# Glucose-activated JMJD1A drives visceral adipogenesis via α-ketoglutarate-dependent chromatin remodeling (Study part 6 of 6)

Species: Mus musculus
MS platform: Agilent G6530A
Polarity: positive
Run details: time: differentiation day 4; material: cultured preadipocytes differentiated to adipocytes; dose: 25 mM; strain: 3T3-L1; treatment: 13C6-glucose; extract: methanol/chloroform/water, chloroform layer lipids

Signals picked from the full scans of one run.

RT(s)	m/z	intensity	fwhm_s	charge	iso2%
347	311.311	3.1e2	13	-	-
348	417.331	4.3e2	5	-	-
348	482.321	3.8e2	7	-	-
348	269.245	3.6e2	6	-	-
348	112.079	3.6e2	11	-	-
348	168.121	3.2e2	5	-	-
349	417.337	4.7e2	5	-	-
349	125.097	2.8e2	9	-	-
349	387.277	3.3e2	5	-	-
349	188.128	2.8e2	5	-	-
350	133.085	3.1e2	19	-	-
351	237.183	3.9e2	11	-	-
351	581.308	3.8e2	5	-	-
351	134.077	3.2e2	7	-	-
351	339.284	3.1e2	9	-	-
351	129.055	2.6e2	9	-	-
351	255.231	6.7e2	15	-	-
351	269.214	5.2e2	17	-	-
351	102.091	3.8e2	14	-	-
351	122.097	2.7e2	9	-	-
353	455.283	5.6e2	5	-	-
353	359.243	3.3e2	3	-	-
353	369.125	8.2e2	5	1	-
353	358.241	8.1e2	9	-	-
353	101.063	2.5e2	5	-	-
354	369.122	8.3e2	7	1	-
355	172.146	6.0e2	42	-	-
355	249.205	2.9e2	11	-	-
355	117.071	2.8e2	3	-	-
355	227.200	2.8e2	11	-	-
355	219.175	2.7e2	54	-	-
355	297.080	4.4e2	6	-	-
355	580.416	3.7e2	10	2	-
355	223.062	3.3e2	5	-	-
355	209.195	2.9e2	9	-	-
356	187.129	5.2e2	62	-	-
356	544.340	5.1e2	5	-	-
356	297.084	3.5e2	7	-	-
356	296.242	3.4e2	13	-	-
356	222.110	2.6e2	7	-	-
357	185.116	4.6e2	21	-	-
357	373.256	3.1e2	5	-	-
357	155.109	3.0e2	9	-	-
357	406.217	2.9e2	15	-	-
357	558.403	4.9e2	11	2	-
357	183.090	3.4e2	17	-	-
358	536.389	9.2e2	7	2	-
358	485.333	4.6e2	5	-	-
358	183.087	3.0e2	5	-	-
358	487.341	2.8e2	4	-	-
358	493.362	2.8e2	3	-	-
358	488.339	2.6e2	4	-	-
358	235.167	2.5e2	19	-	-
359	225.132	4.8e2	27	-	-
359	486.334	4.4e2	5	-	-
359	241.214	4.4e2	11	-	-
359	112.079	3.0e2	5	-	-
359	362.340	3.0e2	13	-	-
359	163.134	3.3e2	27	-	-
359	311.310	3.1e2	13	-	-
359	301.221	3.0e2	5	-	-
360	537.393	2.8e2	7	-	-
361	155.112	2.8e2	9	-	-
362	568.337	6.3e2	4	1	-
362	508.336	4.8e2	7	1	-
362	854.061	3.1e2	13	-	-
363	476.286	1.2e3	4	1	-
363	470.852	7.4e2	8	-	-
363	441.189	8.4e2	7	1	-
363	447.268	8.1e2	5	-	-
363	316.284	4.6e2	7	-	-
363	187.128	4.3e2	6	-	-
363	287.147	4.3e2	3	-	-
363	478.297	4.0e2	6	1	-
363	462.303	3.7e2	4	-	-
363	493.368	3.3e2	9	-	-
364	544.340	8.2e2	5	-	-
364	441.184	6.8e2	5	1	-
364	214.252	5.1e2	12	-	-
364	280.159	3.6e2	7	-	-
364	105.065	3.2e2	5	-	-
364	922.666	3.0e2	9	-	-
364	343.208	2.8e2	7	-	-
364	796.568	2.8e2	5	-	-
364	125.070	2.5e2	44	-	-
365	145.094	2.5e2	7	-	-
365	878.638	3.3e2	8	1	-
366	448.838	6.6e2	6	-	-
366	520.339	5.6e2	7	-	-
366	536.891	4.1e2	5	-	-
367	426.325	4.2e2	7	-	-
367	111.090	5.7e2	73	-	-
367	228.233	5.2e2	9	-	-
367	130.088	4.5e2	3	-	-
367	283.262	3.3e2	21	-	-
368	101.108	6.2e2	68	-	-
368	101.069	4.2e2	6	-	-
368	134.077	2.9e2	17	-	-
369	305.254	5.3e2	6	-	-
369	834.609	3.6e2	9	-	-
369	227.200	3.2e2	6	-	-
369	207.161	3.0e2	11	-	-
369	790.587	3.0e2	7	-	-
370	244.206	8.6e2	8	-	-
370	297.245	2.8e2	8	-	-
370	248.164	2.6e2	13	-	-
371	414.302	6.6e2	169	-	-
371	280.163	3.5e2	19	-	-
371	272.258	2.9e2	5	-	-
371	127.082	2.8e2	5	-	-
372	508.336	9.6e2	5	1	-
372	130.086	5.5e2	11	-	-
372	449.296	3.3e2	3	-	-
372	281.244	3.0e2	8	-	-
372	141.113	2.7e2	21	-	-
373	225.131	4.3e2	14	-	-
373	168.036	2.9e2	19	-	-
373	924.011	3.7e2	36	-	-
373	499.350	3.7e2	3	-	-
373	296.244	3.6e2	7	-	-
373	311.309	3.0e2	5	-	-
373	239.147	2.7e2	15	-	-
373	600.467	2.5e2	6	-	-
374	109.101	3.8e2	13	-	-
374	101.067	3.4e2	28	-	-
374	400.336	4.4e2	5	-	-
374	436.281	3.4e2	3	-	-
376	570.354	7.0e2	5	1	-
376	272.260	3.0e2	11	-	-
376	308.294	2.6e2	15	-	-
376	269.244	2.6e2	5	-	-
377	253.211	2.7e2	20	-	-
378	136.062	7.6e2	139	-	-
378	122.096	3.2e2	19	-	-
378	111.047	2.7e2	7	-	-
378	209.201	2.7e2	24	-	-
379	228.235	6.2e2	3	-	-
379	130.091	3.2e2	5	-	-
379	183.094	2.7e2	9	-	-
380	207.158	3.8e2	5	-	-
380	311.304	3.4e2	9	-	-
380	512.411	2.9e2	7	-	-
380	112.076	4.3e2	24	-	-
380	127.084	3.3e2	17	-	-
381	280.160	3.8e2	9	-	-
381	301.216	3.6e2	5	-	-
381	420.233	2.9e2	36	-	-
382	296.242	4.3e2	11	-	-
382	305.248	4.0e2	5	-	-
382	141.093	2.6e2	7	-	-
382	583.323	5.0e2	4	-	-
382	526.312	3.6e2	5	-	-
382	746.556	2.9e2	5	-	-
383	504.364	1.0e3	5	-	-
383	518.319	8.3e2	6	1	-
383	174.128	6.6e2	19	-	-
383	468.387	4.5e2	5	1	-
383	534.291	4.3e2	6	-	-
383	478.328	3.8e2	7	-	-
383	515.311	3.6e2	3	2	-
383	107.073	2.6e2	7	-	-
383	316.320	2.5e2	5	-	-
384	300.287	8.1e2	7	-	-
384	991.668	7.6e2	3	1	-
384	546.353	5.1e2	7	-	-
384	507.367	4.8e2	4	-	-
384	521.329	3.3e2	7	-	-
384	507.325	3.2e2	3	-	-
384	196.127	2.6e2	5	-	-
384	505.370	7.0e2	6	-	-
384	506.372	5.9e2	4	1	-
384	282.277	4.4e2	7	-	-
384	127.112	4.1e2	5	-	-
384	436.344	2.9e2	6	-	-
384	702.530	2.7e2	5	-	-
385	407.279	3.3e2	6	-	-
385	261.150	2.6e2	3	-	-
385	105.034	2.5e2	36	-	-
386	524.350	4.7e2	4	-	-
386	269.102	3.9e2	5	-	-
386	424.362	3.5e2	6	-	-
386	248.165	3.4e2	10	-	-
386	237.182	3.3e2	6	-	-
386	406.219	2.9e2	5	-	-
386	330.163	2.5e2	4	-	-
387	424.282	4.3e2	3	-	-
387	506.468	2.5e2	16	-	-
388	658.509	3.6e2	5	-	-
388	426.359	3.3e2	9	-	-
388	113.061	2.9e2	7	-	-
388	164.080	2.6e2	3	-	-
388	298.273	7.8e2	5	-	-
388	228.234	3.2e2	12	-	-
388	300.253	3.2e2	10	-	-
389	269.216	4.9e2	23	-	-
389	225.133	4.8e2	13	-	-
389	436.339	3.3e2	48	1	-
389	459.311	2.8e2	4	-	-
389	380.337	2.5e2	9	-	-
390	458.304	5.5e2	5	-	-
390	457.299	5.3e2	5	-	-
390	133.085	3.1e2	9	-	-
390	476.273	2.9e2	3	-	-
390	111.090	5.0e2	53	-	-
390	614.483	4.9e2	3	-	-
390	285.238	4.6e2	6	-	-
390	207.159	4.4e2	11	-	-
390	163.134	4.2e2	13	-	-
390	185.114	3.3e2	14	-	-
390	415.304	2.7e2	25	-	-
391	854.057	2.9e2	19	-	-
392	183.088	3.4e2	14	-	-
392	127.080	2.8e2	7	-	-
392	127.086	2.9e2	11	-	-
392	456.305	2.8e2	3	-	-
392	109.103	2.7e2	24	-	-
392	173.119	2.5e2	5	-	-
393	570.455	5.1e2	5	-	-
393	107.072	4.0e2	13	-	-
393	283.263	4.0e2	11	-	-
393	396.352	3.8e2	21	-	-
393	289.272	3.2e2	5	-	-
394	336.313	4.0e2	6	1	-
394	148.096	2.6e2	9	-	-
394	544.334	2.5e2	3	-	-
394	525.363	9.5e2	7	-	-
394	130.087	4.9e2	13	-	-
394	122.097	3.0e2	4	-	-
394	320.282	2.9e2	3	-	-
394	205.083	2.8e2	6	-	-
394	330.161	2.8e2	13	-	-
395	139.003	1.1e3	5	-	-
395	213.075	6.2e2	3	-	-
395	305.253	3.7e2	3	-	-
395	219.175	3.3e2	30	-	-
395	388.269	2.9e2	5	-	-
396	303.251	9.4e2	5	-	-
396	157.013	9.0e2	5	-	-
396	312.325	7.3e2	88	-	-
396	155.109	3.1e2	27	-	-
396	183.092	2.8e2	7	-	-
396	226.197	2.6e2	15	-	-
396	402.355	6.1e2	6	1	-
396	288.256	2.7e2	4	-	-
397	252.186	8.3e2	11	-	-
397	296.242	4.2e2	9	-	-
397	183.088	3.4e2	14	-	-
397	145.099	2.5e2	25	-	-
398	300.287	2.7e2	5	-	-
398	321.205	9.2e2	5	1	-
398	372.255	8.2e2	167	1	13
398	344.259	6.7e2	8	-	-
398	526.427	5.5e2	5	-	-
398	261.151	2.5e2	3	-	-
399	101.104	5.1e2	6	-	-
399	283.267	3.0e2	7	-	-
399	406.217	2.7e2	8	-	-
400	483.316	4.0e2	5	-	-
400	207.160	3.8e2	34	-	-
400	253.211	2.6e2	7	-	-
400	481.313	1.1e3	3	-	-
400	482.401	6.9e2	4	-	-
400	187.128	6.1e2	56	-	-
400	130.051	2.7e2	50	-	-
401	297.244	2.7e2	8	-	-
402	332.279	5.9e2	4	-	-
402	127.111	3.6e2	11	-	-
402	248.257	3.2e2	5	-	-
402	311.309	2.9e2	17	-	-
402	289.266	2.5e2	8	-	-
402	314.270	2.5e2	5	-	-
402	125.099	2.8e2	6	-	-
402	273.100	2.6e2	10	-	-
402	123.053	2.5e2	6	-	-
402	188.133	2.5e2	5	-	-
403	481.335	9.6e2	6	-	-
403	252.190	7.4e2	9	-	-
403	336.325	3.0e2	7	-	-
404	123.050	2.9e2	9	-	-
404	269.243	2.8e2	5	-	-
404	438.379	7.0e2	6	1	-
404	284.294	5.7e2	80	-	-
404	185.114	3.2e2	8	-	-
405	223.067	3.0e2	4	-	-
405	288.288	2.8e2	17	-	-
406	514.367	5.4e2	5	-	-
406	209.202	3.1e2	5	-	-
406	153.093	2.6e2	15	-	-
406	516.375	5.4e2	6	-	-
406	269.216	5.0e2	27	-	-
406	436.346	2.9e2	9	-	-
406	373.257	2.7e2	3	-	-
407	339.344	5.4e2	62	1	-
407	225.133	4.2e2	21	-	-
408	375.300	4.3e2	6	-	-
408	101.065	2.9e2	8	-	-
408	389.269	2.8e2	7	-	-
408	352.319	2.6e2	5	-	-
408	311.257	9.1e2	5	1	-
408	349.303	4.6e2	5	-	-
408	373.294	4.4e2	6	-	-
408	371.298	3.8e2	7	-	-
408	333.285	3.6e2	11	-	-
408	199.170	3.4e2	31	-	-
408	446.325	3.4e2	5	-	-
408	312.263	3.4e2	3	-	-
409	556.396	9.4e2	6	1	-
409	314.265	3.2e2	7	-	-
409	377.323	2.9e2	4	-	-
409	351.248	2.8e2	4	-	-
410	252.187	9.6e2	78	-	-
410	172.149	4.4e2	7	-	-
410	366.371	5.8e2	214	-	-
410	875.585	5.3e2	3	1	-
410	296.241	3.8e2	16	-	-
411	468.306	1.1e3	7	-	-
411	460.275	4.6e2	5	-	-
411	344.258	3.2e2	4	-	-
412	127.082	2.8e2	13	-	-
412	506.358	1.0e3	7	1	-
412	179.071	4.8e2	6	-	-
412	142.121	4.1e2	14	-	-
412	628.496	4.0e2	5	-	-
412	283.265	3.7e2	8	-	-
414	508.373	9.7e2	6	1	-
414	174.128	3.9e2	15	-	-
414	122.095	2.9e2	18	-	-
414	196.128	2.5e2	13	-	-
414	344.312	7.7e2	4	-	-
414	401.289	4.6e2	28	-	-
414	350.320	3.3e2	5	-	-
414	536.366	3.1e2	6	-	-
415	584.471	5.0e2	5	1	-
415	350.326	4.4e2	7	-	-
415	163.134	3.2e2	19	-	-
415	269.244	2.9e2	17	-	-
416	924.010	2.9e2	8	-	-
416	165.079	2.8e2	5	-	-
416	392.287	4.4e2	62	-	-
416	183.089	2.7e2	6	-	-
417	148.096	3.3e2	12	-	-
417	127.114	2.6e2	6	-	-
417	281.249	2.5e2	3	-	-
418	282.279	5.7e2	10	-	-
418	540.444	4.3e2	5	1	-
418	242.246	4.2e2	4	-	-
418	127.085	3.4e2	7	-	-
418	343.154	2.8e2	23	-	-
419	299.258	3.9e2	6	-	-
419	168.123	2.6e2	7	-	-
420	317.267	8.1e2	3	-	-
420	107.072	7.4e2	5	-	-
420	321.278	3.1e2	4	-	-
420	320.277	3.0e2	6	-	-
420	123.051	3.0e2	12	-	-
420	362.340	2.6e2	27	-	-
420	249.208	2.5e2	5	-	-
421	404.233	4.4e2	5	-	-
421	428.371	3.1e2	6	-	-
422	255.231	9.0e2	5	-	-
422	272.259	6.2e2	7	-	-
422	496.418	5.3e2	5	1	-
422	389.267	3.7e2	7	-	-
422	113.060	2.8e2	5	-	-
422	300.290	6.8e2	5	-	-
422	134.080	3.8e2	7	-	-
422	133.088	2.9e2	16	-	-
422	188.134	2.6e2	16	-	-
423	243.288	7.1e2	10	-	-
423	225.132	4.1e2	26	-	-
423	924.015	2.6e2	6	-	-
424	109.101	3.5e2	16	-	-
424	623.453	3.0e2	6	-	-
425	130.087	5.5e2	27	-	-
425	361.224	3.5e2	11	-	-
425	601.943	3.0e2	4	2	-
425	289.269	2.5e2	3	-	-
426	248.163	4.1e2	9	-	-
426	562.324	2.9e2	7	-	-
426	546.350	7.0e2	7	-	-
426	550.368	5.9e2	6	-	-
426	370.329	5.0e2	5	-	-
426	125.070	3.1e2	17	-	-
426	249.202	3.0e2	7	-	-
426	115.076	2.6e2	13	-	-
426	543.345	2.6e2	3	-	-
427	530.390	5.4e2	5	1	44
427	452.394	5.0e2	6	-	-
427	365.359	4.8e2	28	-	-
427	601.438	3.4e2	5	-	-
427	1047.724	3.3e2	4	-	-
428	101.064	3.0e2	5	-	-
428	287.225	2.7e2	9	-	-
428	579.427	5.0e2	5	-	-
428	305.246	3.6e2	7	-	-
429	339.341	4.4e2	9	-	-
430	557.414	4.6e2	5	2	-
430	237.179	3.4e2	17	-	-
430	101.067	2.8e2	19	-	-
430	693.990	2.7e2	34	-	-
